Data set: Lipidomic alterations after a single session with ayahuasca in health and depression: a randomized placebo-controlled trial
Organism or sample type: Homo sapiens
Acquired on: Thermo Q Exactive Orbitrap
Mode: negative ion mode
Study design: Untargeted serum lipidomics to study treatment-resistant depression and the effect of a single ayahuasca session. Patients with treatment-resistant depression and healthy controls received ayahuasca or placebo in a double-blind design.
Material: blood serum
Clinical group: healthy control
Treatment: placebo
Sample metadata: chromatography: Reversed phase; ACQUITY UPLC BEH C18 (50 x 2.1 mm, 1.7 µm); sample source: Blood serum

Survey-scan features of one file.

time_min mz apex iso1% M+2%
10.17 227.1652 2.0e5 - -
10.17 733.5655 1.8e5 - -
10.17 637.3057 1.7e5 - -
10.17 141.0921 1.6e5 - -
10.17 461.2397 1.5e5 - -
10.18 201.0769 1.7e5 - -
10.18 301.0778 1.6e5 - -
10.18 429.2498 1.5e5 - -
10.19 423.4209 4.1e5 - -
10.19 319.0338 2.2e5 - -
10.19 363.0425 1.9e5 - -
10.19 157.0505 1.9e5 - -
10.19 330.9471 1.5e5 - -
10.22 213.0257 3.8e5 - -
10.22 259.1551 2.3e5 - -
10.22 301.1658 2.1e5 - -
10.22 665.6095 2.1e5 - -
10.22 333.1555 1.8e5 - -
10.22 331.1763 1.6e5 - -
10.23 437.2762 2.3e5 - -
10.23 842.5826 1.8e5 - -
10.23 661.5259 1.7e5 - -
10.23 475.2546 1.6e5 - -
10.24 484.3126 4.3e5 - -
10.24 409.4050 3.6e5 - -
10.24 766.2880 3.4e5 - -
10.24 224.9930 1.7e5 - -
10.25 501.4166 4.3e5 - -
10.25 562.2889 2.4e5 - -
10.25 563.2831 2.2e5 - -
10.25 224.0235 2.2e5 - -
10.25 366.2706 1.8e5 - -
10.25 635.3245 1.4e5 - -
10.25 597.2172 1.3e5 - -
10.25 431.0300 1.3e5 - -
10.27 141.0111 4.0e5 - -
10.27 101.0608 2.1e5 - -
10.27 469.3105 2.0e5 - -
10.27 473.2815 2.0e5 - -
10.27 371.8684 1.8e5 - -
10.27 216.9165 1.4e5 - -
10.28 137.0274 4.9e5 - -
10.28 257.1031 2.3e5 - -
10.28 156.9984 1.9e5 - -
10.29 391.3160 2.7e5 - -
10.29 300.0809 2.5e5 - -
10.29 507.4786 2.4e5 - -
10.29 209.9342 2.1e5 - -
10.29 211.1341 1.8e5 - -
10.29 693.3393 1.8e5 - -
10.30 217.0133 4.5e5 - -
10.30 350.9475 2.5e5 - -
10.30 172.9539 1.5e5 - -
10.31 424.4245 2.0e5 - -
10.31 389.1818 2.0e5 - -
10.31 306.0266 1.7e5 - -
10.33 314.9805 3.0e5 - -
10.33 331.1399 2.7e5 - -
10.33 297.0081 2.6e5 - -
10.33 572.8228 2.6e5 - -
10.33 235.9536 2.5e5 - -
10.33 377.0040 2.5e5 - -
10.33 387.2027 2.1e5 - -
10.33 537.2920 2.1e5 - -
10.33 475.2545 1.9e5 - -
10.34 228.0454 2.9e5 - -
10.34 323.2208 2.2e5 - -
10.34 216.9889 2.2e5 - -
10.34 375.1660 1.9e5 - -
10.34 552.3646 1.6e5 - -
10.35 449.0981 2.6e5 - -
10.35 634.3288 2.5e5 - -
10.35 644.3568 2.3e5 - -
10.35 187.0976 1.8e5 - -
10.35 305.1606 1.7e5 - -
10.36 141.0219 4.2e5 - -
10.36 304.9642 3.3e5 - -
10.36 769.3170 2.9e5 - -
10.36 750.3042 2.8e5 - -
10.36 271.1190 2.6e5 - -
10.36 415.2336 2.4e5 - -
10.36 538.3062 2.3e5 - -
10.36 183.0330 2.3e5 - -
10.36 245.1031 2.1e5 - -
10.36 363.2028 1.8e5 - -
10.37 389.0766 3.2e5 - -
10.37 375.2937 3.2e5 - -
10.37 174.9924 2.7e5 - -
10.37 300.9122 2.7e5 - -
10.37 328.8847 2.1e5 - -
10.38 643.3555 4.2e5 - -
10.38 491.2454 2.9e5 - -
10.38 269.0131 2.3e5 - -
10.38 331.1765 1.5e5 - -
10.40 338.9135 3.1e5 - -
10.40 200.9452 2.8e5 - -
10.40 407.2823 2.7e5 - -
10.40 329.1607 2.7e5 - -
10.40 287.9117 2.5e5 - -
10.40 431.2284 2.4e5 - -
10.40 240.9452 2.2e5 - -
10.41 465.2799 5.0e5 - -
10.41 373.0102 2.7e5 - -
10.41 126.9871 2.0e5 - -
10.42 968.8238 5.1e5 62 -
10.42 408.8700 4.4e5 - -
10.42 767.2859 3.5e5 - -
10.42 415.8872 2.7e5 - -
10.42 440.9493 2.4e5 - -
10.42 420.9161 2.1e5 - -
10.43 332.8840 3.7e5 - -
10.43 393.2681 3.0e5 - -
10.43 224.0233 2.9e5 - -
10.43 369.3012 2.6e5 - -
10.43 670.2978 2.6e5 - -
10.43 402.9990 2.3e5 - -
10.43 695.6307 2.3e5 - -
10.45 293.8913 5.2e5 - -
10.45 336.9520 3.9e5 - -
10.45 765.3407 3.7e5 64 -
10.45 275.0264 3.4e5 - -
10.45 318.0366 3.3e5 - -
10.45 254.9066 2.9e5 - -
10.45 697.3274 2.9e5 - -
10.45 693.2458 2.7e5 - -
10.45 259.1187 2.5e5 - -
10.46 217.0135 5.0e5 - -
10.46 768.3157 4.1e5 - -
10.46 156.9441 3.8e5 - -
10.46 661.6137 2.3e5 - -
10.46 156.9985 1.9e5 - -
10.47 592.5751 5.0e5 - -
10.47 676.2924 4.3e5 - -
10.47 312.8991 3.8e5 - -
10.47 621.2077 3.7e5 - -
10.47 376.8914 3.1e5 - -
10.47 603.3244 2.9e5 - -
10.47 661.5259 2.8e5 - -
10.47 141.0615 2.4e5 - -
10.47 397.9311 2.1e5 - -
10.47 257.1032 2.1e5 - -
10.48 535.3859 4.7e5 - -
10.48 375.8944 4.6e5 - -
10.48 635.3245 4.2e5 - -
10.48 593.3179 3.5e5 - -
10.48 478.9856 3.0e5 - -
10.48 416.9416 3.0e5 - -
10.48 297.0080 2.8e5 - -
10.48 684.5976 2.5e5 - -
10.48 469.3110 2.2e5 - -
10.48 323.2203 2.2e5 - -
10.49 418.9676 4.9e5 - -
10.49 290.8834 3.6e5 - -
10.49 330.9472 3.6e5 - -
10.49 459.3274 3.4e5 - -
10.49 556.8569 3.2e5 - -
10.49 413.2210 2.9e5 - -
10.49 711.3428 2.7e5 67 -
10.49 465.5754 2.2e5 - -
10.49 135.0452 2.0e5 - -
10.49 124.8492 2.0e5 - -
10.49 275.9713 1.9e5 - -
10.50 392.9054 5.1e5 - -
10.50 663.6291 4.3e5 - -
10.50 428.9152 3.9e5 - -
10.50 196.9943 3.7e5 - -
10.50 733.5662 3.0e5 - -
10.50 358.9619 3.0e5 - -
10.50 401.9997 2.8e5 - -
10.50 341.1963 2.6e5 - -
10.50 235.9537 2.6e5 - -
10.50 375.1661 2.6e5 - -
10.52 141.0112 4.9e5 - -
10.52 445.2577 4.0e5 - -
10.52 496.8905 3.9e5 - -
10.52 526.3312 3.6e5 - -
10.52 314.9157 3.5e5 - -
10.52 562.2886 2.9e5 - -
10.52 619.3505 2.9e5 - -
10.52 314.8735 2.9e5 - -
10.52 276.9587 2.5e5 - -
10.52 242.1761 2.5e5 - -
10.52 283.1917 2.4e5 - -
10.52 301.0777 2.2e5 - -
10.52 391.3058 2.1e5 - -
10.52 549.5247 2.1e5 - -
10.53 315.9274 5.0e5 - -
10.53 520.2420 4.6e5 - -
10.53 661.3476 4.5e5 - -
10.53 396.8765 4.2e5 - -
10.53 209.0043 3.8e5 - -
10.53 396.9828 3.8e5 - -
10.53 360.0168 3.1e5 - -
10.53 483.0016 3.0e5 - -
10.53 259.1551 2.6e5 - -
10.53 537.6781 2.1e5 - -
10.53 594.8588 2.0e5 - -
10.54 483.2635 4.8e5 - -
10.54 711.3041 3.9e5 - -
10.54 557.3005 3.8e5 - -
10.54 487.2899 3.3e5 - -
10.54 357.1921 3.0e5 - -
10.54 362.9821 2.9e5 - -
10.54 639.2643 2.8e5 - -
10.54 490.8190 2.5e5 - -
10.54 168.0197 2.4e5 - -
10.54 529.2698 2.1e5 - -
10.55 418.9547 3.4e5 - -
10.55 203.9908 3.0e5 - -
10.55 217.1083 2.1e5 - -
10.55 257.0519 1.9e5 - -
10.56 561.4526 5.0e5 - -
10.56 472.9167 4.2e5 - -
10.56 707.6566 3.1e5 - -
10.56 316.9246 2.9e5 - -
10.56 201.0769 2.7e5 - -
10.56 726.2853 2.7e5 - -
10.56 382.9153 2.6e5 - -
10.57 255.9489 4.9e5 - -
10.57 457.9990 3.9e5 - -
10.57 350.8502 3.7e5 - -
10.57 442.9797 3.5e5 - -
10.57 331.1761 2.7e5 - -
10.57 241.1446 2.3e5 - -
10.57 465.0398 1.8e5 - -
10.59 496.3133 4.9e5 - -
10.59 294.8884 4.1e5 - -
10.59 268.9015 2.9e5 - -
10.59 435.8611 2.9e5 - -
10.60 494.8990 5.0e5 - -
10.60 674.3494 4.5e5 - -
10.60 670.2979 4.4e5 - -
10.61 762.5991 4.2e5 - -
10.61 550.8397 3.7e5 - -
10.61 328.9590 3.2e5 - -
10.61 216.0044 3.1e5 - -
10.61 657.3163 2.7e5 - -
10.61 361.1870 2.4e5 - -
10.61 183.1027 2.3e5 - -
10.61 187.0975 2.2e5 - -
10.61 229.1080 2.0e5 - -
10.62 603.2516 4.7e5 - -
10.62 675.5207 3.2e5 - -
10.62 469.3115 2.9e5 - -
10.62 769.3667 2.7e5 - -
10.62 572.8237 2.6e5 - -
10.62 140.9724 2.4e5 - -
10.62 151.0399 2.4e5 - -
10.62 257.1032 2.2e5 - -
10.63 568.3533 4.6e5 44 -
10.63 291.0076 4.3e5 - -
10.63 447.3334 3.1e5 - -
10.63 361.2232 2.2e5 - -
10.65 545.4575 3.7e5 - -
10.65 301.1659 3.1e5 - -
10.65 438.9789 2.9e5 - -
10.65 807.3331 2.2e5 - -
10.66 289.1294 2.2e5 - -
10.67 551.3627 4.6e5 - -
10.67 412.9504 4.1e5 - -
10.67 608.4537 3.9e5 - -
10.67 252.9788 2.5e5 - -
10.67 354.9257 2.4e5 - -
10.67 141.0243 2.1e5 - -
10.68 256.9460 4.9e5 - -
10.68 416.9759 4.4e5 - -
10.68 689.3083 3.0e5 - -
10.68 334.9384 2.9e5 - -
10.68 183.0330 2.8e5 - -
10.68 713.3003 2.6e5 - -
10.68 635.6327 2.1e5 - -
10.69 839.3259 4.5e5 - -
10.69 492.9622 4.5e5 - -
10.69 750.3038 4.0e5 - -
10.69 725.2843 3.9e5 - -
10.69 484.3126 3.8e5 - -
10.69 621.4738 3.4e5 - -
10.69 712.3064 2.7e5 - -
10.69 876.3014 2.7e5 - -
10.69 686.5684 2.6e5 - -
10.69 216.9173 2.6e5 - -
10.69 259.1189 2.4e5 - -
10.69 761.7029 2.4e5 - -
10.69 202.9969 2.3e5 - -
10.70 478.9339 4.5e5 - -
10.70 302.9991 3.9e5 - -
10.70 703.6605 3.1e5 - -
10.70 224.9929 2.4e5 - -
10.70 561.3268 2.4e5 - -
10.70 476.9079 2.3e5 - -
10.70 415.8869 2.2e5 - -
10.70 598.9386 2.1e5 - -
10.72 724.2876 3.7e5 - -
10.72 285.0264 3.3e5 - -
10.73 448.9968 4.5e5 - -
10.73 705.6760 4.3e5 - -
10.73 688.3108 4.1e5 - -
10.73 355.0108 3.5e5 - -
10.73 875.3013 3.5e5 - -
10.73 300.0808 3.3e5 - -
10.73 301.0109 3.1e5 - -
10.73 416.9417 2.9e5 - -
10.73 347.1714 2.7e5 - -
10.73 363.2024 2.2e5 - -
10.74 651.5211 5.0e5 - -
10.74 465.2801 4.2e5 - -
10.74 549.5254 3.5e5 - -
10.74 276.9588 2.8e5 - -
10.74 397.9307 2.3e5 - -
10.74 216.9195 1.9e5 - -
10.75 276.9430 5.0e5 - -
10.75 510.9183 3.5e5 - -
10.75 203.9826 3.3e5 - -
10.75 512.8554 2.7e5 - -
10.75 264.1607 2.3e5 - -
10.75 378.9852 2.2e5 - -
10.75 275.9714 2.1e5 - -
10.76 572.8764 4.2e5 - -
10.76 353.9291 3.9e5 - -
10.76 440.9496 3.4e5 - -
10.76 433.2082 3.2e5 - -
10.76 280.9791 3.0e5 - -
10.76 381.2620 2.6e5 - -
10.76 239.1283 2.4e5 - -
10.76 419.2400 2.3e5 - -
10.76 192.1395 2.3e5 - -
10.76 135.0452 2.1e5 - -
10.78 509.3556 4.9e5 - -
10.78 371.2076 2.8e5 - -
10.78 203.0297 2.3e5 - -
10.79 351.2209 5.0e5 - -
10.79 873.3029 4.9e5 - -
10.79 517.3009 3.5e5 - -
10.79 661.5258 2.8e5 - -
10.79 461.2397 2.5e5 - -
10.79 597.3496 2.5e5 - -
10.79 327.1450 2.5e5 - -
10.79 402.9974 2.2e5 - -
10.79 418.9546 2.1e5 - -
10.79 411.3481 2.1e5 - -
10.80 334.9929 3.5e5 - -
10.80 297.0081 3.4e5 - -
10.80 287.0447 3.3e5 - -
10.80 749.7029 3.2e5 - -
10.80 473.2780 2.5e5 - -
10.80 227.1653 2.5e5 - -
10.80 341.2228 2.2e5 - -
10.81 253.2174 3.1e5 - -
10.81 660.3461 3.1e5 - -
10.81 372.8863 3.0e5 - -
10.81 309.2052 2.9e5 - -
10.81 813.3365 2.8e5 - -
10.81 217.0169 2.5e5 - -
10.81 225.1134 2.3e5 - -
10.82 141.0111 4.6e5 - -
10.82 365.0319 3.5e5 - -
10.82 483.0013 3.0e5 - -
10.84 516.9353 5.1e5 - -
10.84 465.2799 3.3e5 - -
10.84 475.2550 2.6e5 - -
10.84 469.3107 1.8e5 - -
10.85 350.9477 3.8e5 - -
10.85 285.0264 3.1e5 - -
10.85 227.1289 2.7e5 - -
10.85 415.1975 2.3e5 - -
10.86 623.5732 4.6e5 - -
10.86 373.0108 3.2e5 - -
10.86 186.1136 2.4e5 - -
10.87 356.9749 5.0e5 - -
10.87 254.9065 2.4e5 - -
10.88 653.5365 5.1e5 - -
10.88 689.5576 3.7e5 - -
10.88 487.2903 3.0e5 - -
10.88 745.7077 2.6e5 - -
10.88 227.0925 2.0e5 - -
10.89 151.0399 2.1e5 - -
10.91 759.4037 3.4e5 - -
10.91 270.2523 2.7e5 - -
10.91 217.0880 2.6e5 - -
10.91 437.0259 2.5e5 - -
10.91 611.3865 2.1e5 - -
10.92 747.7227 3.9e5 72 -
10.92 361.2235 2.7e5 - -
10.93 531.2843 3.8e5 - -
10.93 328.8846 3.3e5 - -
10.93 605.4632 3.1e5 - -
10.93 125.0431 2.8e5 - -
10.93 252.9787 2.3e5 - -
10.93 287.1504 2.3e5 - -
10.93 689.6818 2.2e5 - -
10.93 264.1606 2.2e5 - -
10.94 469.0292 3.3e5 - -
10.94 303.1816 2.5e5 - -
10.94 229.1443 2.4e5 - -
10.94 104.3034 1.6e5 - -
10.95 225.1132 2.9e5 - -
10.95 287.0447 2.8e5 - -
10.95 417.3226 2.5e5 - -
10.95 285.1346 2.2e5 - -
10.95 465.9869 2.0e5 - -
